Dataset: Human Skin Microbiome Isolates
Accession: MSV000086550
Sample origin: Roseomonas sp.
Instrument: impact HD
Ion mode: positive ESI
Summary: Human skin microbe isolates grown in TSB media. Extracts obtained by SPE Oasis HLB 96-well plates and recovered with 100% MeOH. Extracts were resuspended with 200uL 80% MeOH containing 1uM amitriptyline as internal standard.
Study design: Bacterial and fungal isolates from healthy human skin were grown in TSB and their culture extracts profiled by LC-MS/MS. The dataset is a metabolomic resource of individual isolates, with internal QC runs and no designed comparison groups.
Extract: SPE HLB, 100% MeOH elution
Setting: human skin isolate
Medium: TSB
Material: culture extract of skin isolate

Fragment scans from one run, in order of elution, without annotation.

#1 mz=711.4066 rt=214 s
masses <- c(189.0673, 199.0894, 211.1270, 227.0866, 229.1025, 229.1389, 247.1143, 298.1647, 326.1617, 342.1736, 344.1730, 345.1756, 397.2381, 455.2604, 496.3100, 497.3137, 583.3231, 584.3251)
heights <- c(9.0, 18.7, 6.3, 41.3, 12.2, 15.1, 6.4, 12.6, 6.2, 8.4, 100.0, 18.1, 20.3, 9.2, 24.7, 7.6, 29.1, 11.4)

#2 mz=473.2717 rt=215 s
masses <- c(70.0318, 91.0244, 118.0387, 145.0772, 174.1073, 175.1102, 215.1020, 215.1212, 216.1042, 216.1231, 231.1336, 232.1370, 243.0977, 259.1304, 260.1331, 312.1973, 360.1835, 361.1873)
heights <- c(10.9, 7.5, 24.1, 6.7, 80.0, 13.1, 44.2, 56.5, 7.6, 8.5, 100.0, 15.8, 10.3, 40.9, 8.8, 10.0, 35.9, 7.0)

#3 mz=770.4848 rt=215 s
masses <- c(183.1295, 197.1108, 199.1261, 211.1272, 217.1159, 229.1388, 244.1145, 245.1111, 263.1249, 279.1587, 326.1976, 342.1715, 360.1836, 376.2161, 473.2722, 474.2751, 572.3445, 770.4839)
heights <- c(6.7, 5.7, 9.0, 7.4, 5.4, 10.8, 6.1, 6.9, 8.1, 5.0, 6.0, 6.0, 7.9, 12.0, 100.0, 32.8, 5.5, 4.4)

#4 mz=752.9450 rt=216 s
masses <- c(195.0952, 211.1270, 263.1259, 264.1284, 308.1864, 360.1838, 361.1869, 362.1894, 459.2555, 638.3508, 751.4377)
heights <- c(2.1, 2.8, 28.8, 4.9, 2.0, 100.0, 23.7, 3.4, 3.2, 3.4, 5.0)

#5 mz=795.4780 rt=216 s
masses <- c(86.0658, 183.1301, 199.0898, 209.0746, 211.1270, 227.0874, 229.1389, 231.1553, 244.1139, 280.1529, 324.2180, 326.1608, 393.2429, 439.2494, 441.3020, 680.3944, 680.8959, 795.4771)
heights <- c(29.8, 37.9, 23.8, 21.9, 44.8, 27.1, 26.8, 78.6, 29.3, 40.1, 21.9, 31.4, 31.5, 29.9, 47.5, 25.0, 22.6, 100.0)

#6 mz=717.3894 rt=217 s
masses <- c(169.1130, 229.1390, 244.1150, 245.0993, 246.1026, 310.1293, 342.1725, 381.2066, 409.2029, 410.2055, 455.2608, 480.2784, 508.2744, 509.2770, 583.3240, 584.3263, 607.3456, 682.3931)
heights <- c(18.4, 8.2, 7.6, 100.0, 15.0, 15.9, 12.8, 26.5, 56.5, 12.6, 15.3, 14.4, 52.3, 16.0, 54.0, 20.3, 16.2, 7.4)

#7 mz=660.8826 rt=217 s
masses <- c(70.0316, 169.1129, 197.1100, 199.0896, 227.0865, 229.1027, 229.1388, 245.0995, 261.1093, 296.1853, 342.1728, 344.1727, 345.1764, 395.2584, 427.2650, 455.2609, 583.3225, 584.3261)
heights <- c(19.3, 24.0, 31.5, 20.8, 45.1, 16.8, 37.0, 94.0, 16.4, 46.7, 36.2, 100.0, 16.7, 24.0, 15.7, 32.3, 62.9, 21.2)

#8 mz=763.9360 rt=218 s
masses <- c(70.0319, 183.1300, 211.1268, 229.1393, 244.1147, 245.1012, 255.0999, 263.1262, 283.0962, 326.1966, 360.1834, 361.1872, 551.2454, 707.3931, 707.8943, 708.3953, 708.9007, 763.9358)
heights <- c(9.5, 24.3, 29.1, 18.2, 11.2, 10.6, 8.7, 26.3, 5.9, 8.1, 100.0, 22.4, 8.0, 52.3, 42.4, 22.0, 6.7, 26.3)

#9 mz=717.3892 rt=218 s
masses <- c(70.0318, 169.1130, 183.1298, 189.0676, 211.1266, 229.1392, 230.0972, 244.1143, 245.0992, 255.1004, 263.1255, 283.0951, 326.1965, 360.1824, 409.2027, 508.2736, 583.3225, 584.3145)
heights <- c(21.1, 24.5, 22.4, 34.1, 26.1, 73.2, 43.4, 49.1, 100.0, 40.5, 24.6, 20.8, 38.7, 18.9, 38.1, 38.5, 35.4, 22.1)

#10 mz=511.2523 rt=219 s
masses <- c(70.0319, 130.0402, 227.1021, 228.1053, 229.1390, 255.0990, 256.1022, 283.0955, 284.0990)
heights <- c(3.5, 13.7, 100.0, 16.4, 7.6, 84.6, 16.8, 18.4, 3.8)

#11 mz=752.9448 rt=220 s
masses <- c(70.0318, 183.1295, 195.0945, 197.1108, 211.1272, 229.1385, 263.1260, 264.1289, 308.1867, 360.1835, 361.1870, 362.1891, 459.2572, 537.3011, 638.3508, 751.4363)
heights <- c(2.3, 2.4, 2.6, 2.2, 3.3, 7.1, 28.9, 4.8, 2.1, 100.0, 23.9, 3.0, 2.9, 2.1, 3.6, 4.9)

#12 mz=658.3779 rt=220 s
masses <- c(70.0318, 120.0549, 183.1292, 195.0941, 211.1268, 217.1174, 227.0866, 229.1389, 245.0990, 246.1022, 342.1718, 427.2672, 455.2605, 456.2651, 472.2881, 583.3226, 584.3243, 638.3520)
heights <- c(10.9, 9.2, 6.7, 7.5, 10.1, 8.7, 8.1, 11.0, 100.0, 13.5, 22.6, 9.0, 21.3, 6.9, 9.9, 37.5, 14.7, 9.1)

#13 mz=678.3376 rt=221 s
masses <- c(70.0319, 116.0440, 183.1297, 184.1328, 211.1270, 212.1303, 229.1390, 240.0369, 258.0486, 259.0509, 325.1311, 326.1337, 326.1974, 327.2000, 353.1272, 354.1298, 450.1839, 563.2717)
heights <- c(4.3, 9.8, 52.6, 6.2, 47.9, 7.2, 10.8, 2.8, 18.1, 2.5, 100.0, 19.4, 22.2, 4.7, 49.9, 11.2, 9.5, 4.6)

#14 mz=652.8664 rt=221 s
masses <- c(70.0320, 116.0439, 169.1127, 211.1267, 227.0865, 229.1391, 244.1147, 245.1006, 309.1705, 310.1300, 342.1725, 381.2048, 409.2020, 427.2663, 455.2606, 508.2736, 583.3234, 584.3289)
heights <- c(17.3, 36.9, 40.6, 15.8, 23.9, 31.9, 100.0, 47.3, 15.2, 22.6, 32.6, 30.1, 57.2, 16.6, 34.0, 39.6, 52.0, 16.7)

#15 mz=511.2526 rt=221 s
masses <- c(70.0317, 86.0662, 116.0447, 120.0543, 130.0391, 227.1029, 228.1071, 229.1387, 245.1091, 252.1354, 253.1387, 255.0986, 267.0750, 268.0594, 283.0971, 335.1415, 336.1439, 365.2260)
heights <- c(37.1, 14.0, 20.0, 17.6, 18.3, 86.4, 20.2, 28.3, 20.4, 84.2, 24.7, 79.7, 45.4, 100.0, 16.4, 80.2, 13.9, 20.5)

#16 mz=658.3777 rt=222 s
masses <- c(70.0319, 120.0541, 183.1293, 211.1277, 217.1175, 229.1387, 230.0977, 244.1143, 245.0991, 246.1025, 342.1732, 360.1829, 427.2653, 455.2617, 472.2900, 583.3227, 584.3269, 638.3503)
heights <- c(11.6, 8.9, 12.0, 15.9, 8.8, 27.2, 8.7, 9.7, 100.0, 11.3, 23.1, 11.8, 8.8, 20.6, 8.7, 30.3, 16.4, 7.8)

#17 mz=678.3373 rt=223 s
masses <- c(70.0319, 116.0439, 183.1298, 184.1329, 211.1270, 212.1292, 229.1394, 240.0377, 258.0484, 325.1312, 326.1342, 326.1976, 327.2006, 353.1273, 354.1306, 450.1842, 451.1881, 563.2701)
heights <- c(3.8, 10.3, 51.9, 5.7, 47.8, 6.0, 8.7, 3.0, 18.3, 100.0, 21.5, 21.0, 4.9, 49.1, 11.0, 8.9, 3.1, 4.4)

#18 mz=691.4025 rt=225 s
masses <- c(70.0317, 183.1298, 199.0892, 211.1275, 227.0870, 229.1391, 245.1023, 250.1053, 326.1972, 342.1720, 344.1727, 345.1765, 363.1939, 455.2601, 573.3403, 583.3234, 584.3256, 688.4066)
heights <- c(19.4, 36.9, 38.6, 56.5, 48.9, 28.2, 22.0, 29.7, 48.7, 35.2, 100.0, 19.2, 30.0, 37.8, 21.0, 87.9, 28.8, 19.9)

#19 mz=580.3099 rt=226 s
masses <- c(70.0319, 84.0132, 86.0656, 118.0596, 167.0606, 169.1129, 183.1296, 195.0583, 197.1111, 213.0701, 229.1393, 231.1546, 241.0675, 338.1255, 424.2093, 478.2316, 499.2391, 500.2840)
heights <- c(48.4, 16.5, 85.6, 29.6, 17.2, 100.0, 28.5, 33.1, 26.7, 26.6, 33.5, 52.2, 23.4, 19.0, 35.6, 17.2, 17.8, 33.6)

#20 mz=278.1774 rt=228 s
masses <- c(91.0242, 105.0418, 115.0273, 117.0435, 129.0446, 155.0634, 178.0578, 179.0651, 191.0667, 192.0721, 193.0817, 203.0677, 204.0752, 205.0831, 218.0923, 233.1169, 234.1207, 278.1778)
heights <- c(44.9, 57.0, 12.7, 67.6, 22.4, 39.1, 29.2, 35.2, 100.0, 26.5, 15.6, 28.1, 32.9, 54.2, 71.1, 82.8, 13.0, 39.8)

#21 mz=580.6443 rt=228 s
masses <- c(70.0319, 86.0652, 116.0444, 120.0544, 129.0778, 169.1140, 183.1300, 195.0581, 197.1092, 211.1282, 229.1395, 230.1424, 231.1540, 244.1136, 245.0981, 263.1251, 360.1823, 424.2105)
heights <- c(72.4, 74.7, 41.2, 24.8, 22.6, 100.0, 60.1, 27.3, 55.6, 30.9, 92.0, 25.3, 37.9, 32.6, 50.7, 44.7, 35.3, 28.8)

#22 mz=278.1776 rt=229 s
masses <- c(91.0243, 105.0417, 115.0273, 117.0433, 129.0446, 155.0633, 178.0577, 179.0650, 191.0666, 192.0722, 193.0818, 203.0674, 204.0749, 205.0831, 218.0925, 233.1168, 234.1204, 278.1776)
heights <- c(47.7, 57.3, 13.1, 67.5, 22.5, 38.5, 28.6, 36.2, 100.0, 23.8, 17.1, 31.5, 35.0, 55.4, 68.8, 75.8, 12.0, 39.6)

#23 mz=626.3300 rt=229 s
masses <- c(70.0318, 116.0441, 183.1297, 184.1332, 188.0257, 206.0387, 211.1270, 212.1302, 229.1386, 273.1219, 274.1248, 301.1184, 302.1215, 326.1973, 398.1752, 399.1788, 623.0317, 624.0344)
heights <- c(4.3, 8.8, 54.2, 6.8, 3.6, 13.0, 46.1, 6.1, 8.3, 100.0, 16.3, 62.8, 11.8, 16.9, 17.6, 4.7, 17.8, 4.6)

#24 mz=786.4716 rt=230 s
masses <- c(86.0656, 183.1302, 189.0684, 211.1264, 229.1379, 231.1540, 244.1150, 245.0983, 263.1253, 324.2186, 326.1974, 344.1708, 360.1833, 393.2450, 421.2397, 441.3038, 473.2703, 478.2624)
heights <- c(37.6, 74.0, 32.6, 91.3, 100.0, 90.3, 41.7, 35.4, 34.7, 28.5, 50.8, 35.7, 86.3, 34.1, 28.3, 41.8, 40.2, 30.3)

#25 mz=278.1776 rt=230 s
masses <- c(91.0243, 105.0418, 115.0277, 117.0433, 129.0447, 155.0633, 178.0577, 179.0654, 191.0665, 192.0724, 193.0820, 203.0677, 204.0749, 205.0832, 217.0848, 218.0924, 233.1166, 278.1773)
heights <- c(53.1, 61.0, 13.5, 74.6, 23.8, 41.6, 33.3, 39.1, 100.0, 25.7, 16.1, 33.8, 34.3, 63.1, 14.0, 71.3, 76.1, 33.8)

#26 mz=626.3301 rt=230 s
masses <- c(70.0318, 116.0441, 183.1295, 184.1324, 206.0382, 211.1266, 212.1302, 229.1391, 273.1218, 274.1251, 301.1186, 302.1215, 326.1973, 398.1750, 399.1785, 541.0073, 623.0312, 624.0334)
heights <- c(6.3, 8.7, 51.9, 6.5, 12.0, 42.4, 5.5, 13.0, 100.0, 16.0, 54.9, 9.9, 14.2, 15.9, 3.7, 4.0, 37.4, 8.0)

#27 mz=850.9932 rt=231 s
masses <- c(86.0660, 169.1126, 183.1307, 211.1264, 229.1389, 231.1544, 244.1139, 324.2174, 338.1254, 409.2021, 410.2057, 437.1978, 438.2018, 441.3024, 508.2739, 550.2857, 607.3134, 607.3407)
heights <- c(21.8, 67.8, 34.0, 46.9, 22.5, 78.9, 21.3, 21.7, 31.5, 94.3, 20.8, 100.0, 24.5, 45.0, 60.2, 35.9, 23.6, 25.6)

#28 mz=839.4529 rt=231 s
masses <- c(169.1132, 227.0870, 229.1390, 263.1279, 310.1290, 340.1782, 381.2063, 409.2028, 410.2049, 455.2621, 480.2792, 489.2350, 508.2736, 509.2773, 583.3231, 584.3253, 607.3445, 809.4239)
heights <- c(16.9, 26.7, 13.7, 15.3, 16.0, 12.5, 27.3, 72.8, 14.7, 12.1, 20.0, 29.9, 100.0, 25.1, 47.9, 15.2, 36.0, 11.4)

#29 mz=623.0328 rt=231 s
masses <- c(183.1294, 211.1271, 229.1387, 273.1216, 301.1183, 326.1961, 331.9441, 351.9508, 393.9636, 413.9716, 415.9649, 455.9829, 475.9905, 477.9849, 540.0035, 541.0069, 558.0145, 623.0316)
heights <- c(26.7, 18.2, 21.0, 45.2, 22.4, 13.9, 10.0, 7.4, 19.2, 11.5, 13.0, 17.3, 20.2, 35.3, 92.2, 9.6, 27.6, 100.0)

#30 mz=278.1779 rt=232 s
masses <- c(91.0247, 105.0415, 117.0430, 129.0451, 155.0631, 178.0574, 179.0652, 191.0669, 192.0725, 193.0812, 203.0677, 204.0751, 205.0833, 217.0845, 218.0923, 233.1169, 251.0679, 278.1764)
heights <- c(42.9, 61.7, 66.5, 32.7, 40.1, 29.3, 34.3, 100.0, 24.0, 13.2, 33.8, 37.3, 56.6, 14.5, 71.9, 72.5, 21.9, 29.4)

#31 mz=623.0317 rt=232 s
masses <- c(183.1293, 189.0683, 229.1388, 273.1224, 301.1183, 326.1969, 331.9444, 351.9526, 393.9641, 413.9712, 415.9658, 455.9824, 475.9893, 477.9855, 540.0042, 541.0066, 558.0150, 623.0318)
heights <- c(6.2, 7.3, 15.8, 10.3, 6.8, 7.1, 8.4, 6.1, 17.8, 11.4, 12.4, 17.0, 19.0, 33.6, 91.8, 9.0, 29.1, 100.0)

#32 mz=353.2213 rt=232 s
masses <- c(84.0512, 96.0497, 110.0437, 123.0294, 137.0824, 139.0630, 158.0706, 161.0849, 179.0979, 180.1024, 207.0932, 229.0443, 231.1063, 235.0919, 236.0949, 247.1040, 351.2024, 353.2206)
heights <- c(5.3, 5.4, 5.3, 5.7, 4.9, 4.6, 4.7, 4.4, 100.0, 15.5, 5.5, 5.8, 5.3, 53.0, 13.3, 10.3, 26.5, 40.6)

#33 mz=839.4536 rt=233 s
masses <- c(116.0455, 211.1254, 227.0858, 229.1395, 230.0988, 244.1149, 245.1006, 263.1267, 326.1969, 344.1740, 360.1841, 409.2032, 440.2434, 473.2736, 508.2741, 509.2762, 583.3276, 607.3406)
heights <- c(27.7, 33.2, 47.4, 100.0, 51.9, 89.5, 46.2, 41.0, 84.5, 37.8, 64.6, 92.5, 28.4, 48.9, 84.2, 31.5, 38.2, 32.1)

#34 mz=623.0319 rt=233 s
masses <- c(229.1398, 269.9245, 287.9356, 289.9314, 331.9449, 351.9512, 353.9474, 393.9635, 413.9705, 415.9668, 455.9835, 457.9797, 475.9896, 477.9855, 540.0044, 541.0070, 558.0149, 623.0316)
heights <- c(7.1, 5.2, 4.8, 8.1, 11.7, 8.3, 5.9, 22.3, 15.1, 14.6, 18.7, 6.3, 22.5, 37.1, 100.0, 9.6, 33.1, 93.0)

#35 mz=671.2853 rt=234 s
masses <- c(70.0320, 229.1389, 244.1138, 245.1002, 252.0623, 253.0660, 268.0954, 278.0796, 279.0844, 280.1306, 296.0919, 297.0954, 361.1219, 418.2429, 425.1216, 426.1243, 443.1336, 473.2708)
heights <- c(10.6, 41.8, 9.4, 9.4, 86.5, 14.1, 19.9, 100.0, 19.1, 12.2, 74.5, 16.1, 13.4, 19.9, 42.9, 13.3, 20.2, 19.7)

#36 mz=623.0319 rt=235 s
masses <- c(229.1390, 289.9314, 291.9276, 331.9445, 351.9520, 353.9476, 393.9639, 395.9597, 413.9716, 415.9661, 455.9822, 457.9776, 475.9896, 477.9857, 540.0038, 541.0064, 558.0157, 623.0320)
heights <- c(5.2, 7.4, 4.6, 12.3, 9.0, 5.2, 22.1, 5.3, 12.9, 12.9, 20.6, 7.0, 21.4, 37.4, 96.8, 12.5, 33.7, 100.0)

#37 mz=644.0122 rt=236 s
masses <- c(70.0320, 116.0431, 120.0533, 129.0771, 183.1300, 211.1286, 227.1004, 229.1393, 244.1149, 245.1094, 255.0996, 256.1014, 283.0969, 284.0989, 324.1241, 374.1760, 380.1529, 644.0084)
heights <- c(21.0, 19.6, 13.2, 12.7, 23.6, 15.4, 34.4, 83.7, 13.7, 11.6, 95.9, 15.1, 100.0, 18.0, 11.8, 12.1, 37.2, 17.5)

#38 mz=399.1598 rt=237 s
masses <- c(167.0395, 185.0518, 186.0549, 195.0364, 213.0491, 214.0526, 248.1042, 249.1082, 266.1155, 267.1187, 294.1125, 325.1318)
heights <- c(11.0, 30.7, 4.4, 6.0, 19.4, 3.2, 12.3, 3.3, 100.0, 19.6, 2.2, 2.1)

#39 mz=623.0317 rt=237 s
masses <- c(189.0676, 289.9317, 290.9168, 331.9443, 351.9514, 393.9637, 413.9710, 415.9659, 455.9827, 457.9809, 475.9885, 477.9856, 478.9825, 540.0038, 541.0075, 558.0154, 623.0319)
heights <- c(3.8, 5.8, 3.8, 8.9, 6.6, 19.4, 12.0, 12.2, 16.2, 4.7, 18.4, 31.8, 3.8, 89.1, 9.8, 26.4, 100.0)

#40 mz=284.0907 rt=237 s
masses <- c(120.0547, 140.0255, 167.0394, 168.0425, 185.0514, 186.0547, 195.0365, 213.0483, 214.0493, 238.0816, 239.0846)
heights <- c(3.2, 6.9, 80.5, 8.2, 100.0, 10.3, 9.3, 22.5, 2.2, 24.4, 3.6)

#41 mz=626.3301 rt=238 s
masses <- c(70.0319, 116.0438, 183.1296, 184.1328, 188.0266, 206.0387, 211.1271, 212.1299, 229.1386, 273.1220, 274.1248, 301.1183, 302.1217, 326.1974, 398.1754, 541.0070, 623.0320, 624.0335)
heights <- c(9.7, 16.7, 79.8, 9.0, 14.3, 24.0, 58.6, 8.6, 12.1, 100.0, 17.9, 64.9, 12.0, 19.4, 22.8, 6.8, 46.9, 10.8)

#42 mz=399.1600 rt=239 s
masses <- c(86.0675, 110.0421, 167.0386, 185.0525, 186.0542, 194.0974, 195.0376, 206.0409, 213.0495, 248.1039, 249.1064, 258.0478, 266.1155, 267.1181, 325.1320, 353.1394, 397.2117, 397.2290)
heights <- c(4.9, 4.2, 13.3, 30.3, 8.5, 4.3, 5.7, 5.2, 26.5, 16.6, 4.3, 11.5, 100.0, 16.3, 16.5, 3.7, 3.8, 4.5)

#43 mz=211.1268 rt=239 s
masses <- c(70.0326, 98.0310, 114.0643, 115.0291, 138.1038, 140.0264, 154.0502, 166.0465, 167.0396, 168.0478, 169.0553, 170.0579, 183.1305, 185.0516, 192.0494, 193.0570, 194.0615, 211.1280)
heights <- c(7.4, 12.1, 7.0, 5.7, 12.0, 6.3, 8.9, 4.6, 19.8, 6.6, 100.0, 11.3, 6.4, 8.1, 7.1, 90.9, 8.0, 12.0)

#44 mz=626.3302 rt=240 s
masses <- c(70.0318, 116.0440, 183.1297, 184.1332, 188.0262, 206.0385, 211.1268, 212.1300, 229.1391, 273.1219, 274.1252, 301.1185, 302.1215, 326.1971, 398.1753, 399.1782, 623.0312, 624.0324)
heights <- c(9.9, 14.3, 77.9, 9.0, 15.3, 24.3, 56.8, 7.6, 9.1, 100.0, 16.4, 60.1, 11.9, 15.8, 18.8, 5.6, 27.7, 5.8)

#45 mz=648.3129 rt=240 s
masses <- c(70.0313, 116.0440, 120.0542, 183.1288, 211.1254, 217.1021, 229.1397, 244.1139, 251.1221, 296.0906, 324.0874, 348.1801, 437.1775, 438.1685, 505.2477, 551.2586, 552.2608, 648.3120)
heights <- c(3.8, 2.8, 3.1, 3.3, 4.2, 6.5, 6.7, 5.2, 2.4, 6.4, 16.9, 5.9, 2.8, 8.5, 7.9, 23.9, 7.1, 100.0)

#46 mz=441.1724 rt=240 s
masses <- c(167.0386, 185.0514, 186.0549, 195.0356, 212.0645, 213.0490, 214.0511, 248.1032, 249.1065, 262.1197, 266.1155, 267.1182, 280.1315, 281.1352, 294.1104, 296.0908, 297.0928, 308.1297)
heights <- c(16.0, 31.9, 4.6, 9.5, 8.2, 35.5, 5.1, 10.6, 3.7, 3.8, 100.0, 20.5, 81.2, 14.1, 4.2, 21.9, 5.1, 4.3)

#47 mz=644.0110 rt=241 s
masses <- c(70.0317, 86.0653, 116.0435, 183.1313, 211.1277, 217.1136, 229.1389, 230.0966, 244.1147, 263.1238, 289.1157, 326.1937, 360.1856, 438.1700, 505.2566, 551.2584, 552.2591, 644.0126)
heights <- c(39.2, 21.5, 29.9, 38.2, 41.4, 29.3, 100.0, 22.6, 21.5, 30.5, 23.0, 22.3, 24.9, 36.1, 38.0, 92.4, 20.6, 53.2)

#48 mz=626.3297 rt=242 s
masses <- c(70.0317, 116.0444, 183.1298, 184.1328, 188.0264, 206.0382, 211.1270, 229.1388, 273.1218, 274.1244, 301.1191, 302.1211, 326.1971, 398.1750, 541.0056, 622.0285, 623.0317, 624.0324)
heights <- c(10.3, 14.1, 61.4, 7.7, 11.4, 20.9, 43.8, 11.6, 84.3, 12.4, 47.0, 9.9, 14.0, 15.1, 13.9, 5.6, 100.0, 26.0)

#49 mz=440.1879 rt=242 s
masses <- c(167.0385, 185.0516, 186.0533, 195.0368, 213.0486, 214.0518, 224.0651, 262.1205, 266.1149, 280.1320, 281.1354, 308.1289)
heights <- c(9.6, 25.2, 2.6, 6.3, 18.6, 3.0, 3.3, 3.5, 4.1, 100.0, 19.6, 8.4)

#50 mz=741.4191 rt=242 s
masses <- c(86.0645, 183.1300, 211.1269, 227.1004, 229.1385, 236.1239, 244.1145, 255.0997, 283.0964, 284.0989, 326.1956, 344.1707, 360.1845, 380.1532, 381.1564, 465.2462, 493.2402, 494.2429)
heights <- c(8.2, 16.9, 14.7, 11.5, 37.5, 9.9, 9.6, 51.1, 100.0, 18.1, 10.3, 8.4, 10.7, 89.7, 26.6, 8.4, 14.5, 8.0)

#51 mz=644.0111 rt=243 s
masses <- c(70.0315, 86.0649, 116.0433, 129.0786, 155.0612, 183.1306, 211.1268, 220.0912, 229.1397, 230.1402, 280.1331, 287.1747, 288.1777, 289.1836, 315.1715, 316.1739, 326.1944, 644.0097)
heights <- c(22.7, 11.6, 23.6, 15.2, 11.2, 35.8, 27.6, 11.6, 33.6, 11.0, 10.9, 100.0, 63.9, 15.4, 22.4, 24.0, 18.4, 36.2)

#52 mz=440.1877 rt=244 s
masses <- c(70.0311, 110.0428, 116.0438, 136.0502, 167.0396, 183.1302, 185.0522, 195.0402, 211.1267, 213.0481, 214.0538, 229.1398, 267.1399, 280.1321, 281.1338, 308.1290, 309.1310, 324.1249)
heights <- c(5.9, 4.2, 3.6, 4.5, 6.1, 4.3, 22.6, 5.0, 3.9, 20.2, 3.9, 5.6, 4.6, 100.0, 24.8, 4.8, 3.7, 7.8)

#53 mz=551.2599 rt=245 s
masses <- c(147.0534, 185.0518, 213.0493, 244.1144, 264.0991, 280.1323, 281.1349, 308.1284, 309.1318)
heights <- c(5.2, 5.5, 7.3, 10.7, 3.3, 100.0, 20.6, 29.4, 7.5)

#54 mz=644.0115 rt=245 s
masses <- c(70.0313, 110.0432, 120.0541, 183.1301, 199.0893, 211.1275, 227.0855, 229.1001, 229.1381, 244.1152, 245.1111, 287.1758, 288.1762, 315.1696, 316.1737, 344.1713, 641.3019, 644.0126)
heights <- c(22.4, 15.2, 19.9, 23.6, 23.1, 26.8, 22.5, 16.3, 34.1, 15.0, 18.6, 100.0, 47.4, 17.0, 17.4, 33.8, 14.7, 31.2)

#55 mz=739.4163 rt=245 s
masses <- c(70.0321, 120.0558, 183.1297, 206.0375, 211.1267, 229.1392, 230.1420, 263.1242, 273.1219, 274.1248, 301.1185, 302.1214, 398.1753, 399.1799, 439.2872, 440.2884, 511.2625, 644.0140)
heights <- c(4.6, 2.7, 17.8, 3.4, 13.6, 100.0, 15.3, 3.0, 58.1, 10.0, 70.8, 15.9, 34.4, 11.9, 10.2, 3.7, 4.1, 7.6)

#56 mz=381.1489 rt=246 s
masses <- c(105.0058, 106.0095, 146.0111, 147.0154, 163.0410, 178.0423, 185.0505, 186.0822, 206.0361, 209.0981, 231.1086, 232.1112, 237.1005, 273.1188, 280.1312, 304.1097, 379.2091, 381.1471)
heights <- c(100.0, 9.0, 15.4, 4.1, 6.3, 2.7, 6.3, 3.9, 4.7, 5.7, 22.8, 4.6, 3.2, 3.5, 11.4, 10.4, 2.8, 19.9)

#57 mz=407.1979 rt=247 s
masses <- c(70.0330, 110.0442, 116.0442, 120.0547, 153.0314, 156.0189, 164.9630, 263.0702, 281.0803, 308.1151, 322.1261, 333.1628, 350.1244, 351.1328, 352.1363, 363.2005, 405.2549, 407.1971)
heights <- c(0.7, 0.6, 1.0, 1.4, 0.7, 0.6, 0.8, 0.7, 0.6, 0.9, 0.7, 0.6, 1.4, 14.1, 4.0, 0.9, 0.7, 100.0)

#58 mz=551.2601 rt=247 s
masses <- c(70.0319, 86.0655, 136.0513, 147.0536, 183.1298, 185.0503, 211.1274, 213.0499, 229.1369, 244.1137, 280.1318, 281.1363, 308.1281, 309.1324, 436.2365, 548.3604, 549.3235, 549.3751)
heights <- c(4.9, 3.7, 5.1, 5.2, 5.6, 6.5, 3.9, 7.2, 8.9, 11.9, 100.0, 19.3, 34.9, 6.3, 5.4, 3.6, 5.7, 9.7)

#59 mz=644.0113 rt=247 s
masses <- c(70.0319, 183.1308, 197.1107, 211.1251, 229.1391, 244.1138, 255.0984, 280.1308, 283.0958, 308.1231, 461.2656, 495.2516, 528.2099, 531.2757, 532.2833, 641.2950, 642.2998, 644.0129)
heights <- c(46.8, 19.8, 19.9, 22.1, 95.5, 26.7, 26.1, 57.8, 24.2, 19.6, 22.4, 41.7, 47.0, 98.1, 28.9, 91.8, 36.7, 100.0)

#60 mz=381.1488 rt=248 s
masses <- c(70.0327, 105.0049, 110.0431, 116.0446, 146.0118, 171.0487, 185.0519, 209.1004, 213.0458, 224.0649, 231.1076, 232.1098, 237.0944, 238.0794, 304.1121, 378.2091, 379.2169, 381.1481)
heights <- c(4.8, 100.0, 5.7, 4.9, 12.8, 5.0, 9.1, 40.5, 5.0, 6.8, 19.3, 5.2, 10.4, 8.5, 9.4, 8.4, 8.1, 14.0)

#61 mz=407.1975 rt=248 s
masses <- c(70.0318, 86.0658, 110.0423, 120.0550, 148.9906, 153.0783, 164.9620, 197.1081, 206.0349, 280.1297, 308.1098, 350.1231, 351.1338, 352.1366, 369.1567, 405.2198, 405.2566, 407.1974)
heights <- c(2.1, 0.8, 1.6, 2.2, 0.9, 1.5, 1.5, 1.0, 0.9, 1.2, 2.3, 1.2, 15.1, 1.9, 0.9, 0.9, 2.2, 100.0)

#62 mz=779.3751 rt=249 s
masses <- c(70.0310, 185.0502, 198.1057, 226.1042, 229.1413, 280.1324, 281.1357, 308.1283, 309.1324, 310.1358, 355.1530, 472.2369, 473.2391)
heights <- c(2.2, 2.3, 2.0, 8.8, 2.1, 62.8, 11.1, 100.0, 23.4, 3.0, 5.3, 17.1, 4.1)

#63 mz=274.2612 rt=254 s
masses <- c(70.0320, 88.0444, 102.0628, 106.0581, 130.9767, 191.0676, 212.2200, 230.2300, 256.2490, 257.2536, 274.2618)
heights <- c(2.6, 11.4, 3.2, 11.5, 2.1, 2.7, 1.8, 2.5, 19.7, 3.4, 100.0)

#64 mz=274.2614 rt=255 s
masses <- c(88.0446, 105.0409, 106.0583, 148.9905, 167.0000, 178.0530, 212.2209, 256.2495, 257.2533, 274.2624)
heights <- c(4.0, 2.7, 7.8, 4.4, 3.2, 2.2, 2.2, 10.2, 2.6, 100.0)

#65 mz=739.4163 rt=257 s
masses <- c(70.0318, 183.1295, 206.0393, 211.1262, 229.1385, 230.1427, 244.1148, 273.1215, 274.1258, 301.1184, 302.1188, 391.1988, 398.1762, 399.1783, 439.2878, 440.2896, 644.0085, 645.0131)
heights <- c(7.5, 16.4, 2.8, 10.4, 100.0, 11.9, 2.5, 30.4, 4.6, 31.5, 6.6, 6.2, 16.7, 6.1, 7.5, 3.7, 12.2, 3.6)

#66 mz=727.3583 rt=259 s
masses <- c(116.0440, 183.1303, 184.1324, 211.1264, 212.1301, 229.1392, 279.0745, 289.0598, 307.0714, 326.1969, 327.2001, 374.1537, 375.1565, 376.1603, 402.1495, 403.1540, 499.2057, 500.2071)
heights <- c(8.1, 34.7, 3.9, 50.0, 6.4, 8.4, 2.5, 2.6, 11.2, 21.7, 5.3, 100.0, 25.9, 4.3, 45.1, 12.6, 8.0, 2.8)

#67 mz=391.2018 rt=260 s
masses <- c(70.0327, 117.0443, 130.9776, 160.0549, 171.0420, 183.0971, 204.9833, 209.0458, 232.1535, 389.2127)
heights <- c(2.9, 2.6, 4.3, 3.5, 2.8, 3.1, 2.9, 3.3, 2.6, 100.0)

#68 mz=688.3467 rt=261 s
masses <- c(70.0318, 116.0438, 183.1300, 184.1330, 211.1269, 212.1298, 229.1387, 250.0470, 268.0587, 269.0607, 326.1971, 327.1996, 335.1411, 336.1443, 363.1371, 364.1410, 460.1937, 461.1963)
heights <- c(6.3, 10.1, 56.8, 8.2, 51.3, 9.0, 7.4, 5.6, 30.8, 3.8, 22.1, 5.2, 100.0, 21.1, 60.3, 16.7, 14.2, 4.1)

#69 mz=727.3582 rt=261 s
masses <- c(116.0447, 183.1298, 184.1325, 211.1271, 212.1315, 229.1391, 261.0647, 289.0600, 307.0712, 308.0755, 326.1974, 327.1994, 374.1541, 375.1574, 376.1587, 402.1489, 403.1512, 499.2080)
heights <- c(8.4, 36.6, 6.1, 54.4, 7.0, 9.0, 2.3, 2.3, 11.8, 2.7, 24.5, 4.2, 100.0, 26.5, 3.2, 38.1, 11.2, 9.6)

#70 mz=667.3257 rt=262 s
masses <- c(185.0513, 213.0483, 264.0998, 265.1027, 292.0961, 293.0990, 294.1040)
heights <- c(2.4, 3.7, 98.9, 16.8, 100.0, 19.9, 2.3)

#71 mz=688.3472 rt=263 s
masses <- c(70.0316, 116.0440, 183.1296, 184.1326, 211.1269, 212.1299, 229.1381, 250.0470, 268.0590, 269.0615, 326.1979, 327.2014, 335.1407, 336.1444, 363.1371, 364.1398, 460.1937, 461.1958)
heights <- c(5.1, 10.1, 61.5, 6.3, 52.0, 6.7, 7.0, 6.2, 29.1, 3.5, 19.7, 3.3, 100.0, 22.9, 55.6, 12.9, 11.5, 4.7)

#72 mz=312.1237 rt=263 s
masses <- c(140.0258, 167.0393, 168.0428, 181.0565, 185.0516, 186.0543, 194.0523, 195.0373, 213.0489, 214.0511, 248.1038, 249.1068, 266.1155, 267.1192, 312.1227)
heights <- c(3.4, 54.2, 7.6, 4.5, 100.0, 12.0, 3.0, 9.2, 28.8, 3.8, 20.6, 3.7, 61.6, 8.2, 3.0)

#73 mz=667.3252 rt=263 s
masses <- c(185.0500, 213.0489, 264.0997, 265.1029, 292.0963, 293.0999, 294.1015)
heights <- c(2.4, 5.9, 100.0, 20.3, 98.3, 16.6, 2.0)

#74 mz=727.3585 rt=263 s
masses <- c(70.0318, 116.0445, 176.0175, 183.1291, 184.1315, 211.1270, 212.1298, 229.1385, 247.0624, 307.0713, 326.1971, 327.2022, 374.1535, 375.1559, 402.1490, 403.1513, 499.2054, 500.2117)
heights <- c(5.6, 12.9, 4.6, 42.7, 6.5, 43.1, 6.2, 10.5, 4.9, 9.4, 24.7, 7.1, 100.0, 33.0, 47.0, 18.9, 7.8, 4.4)
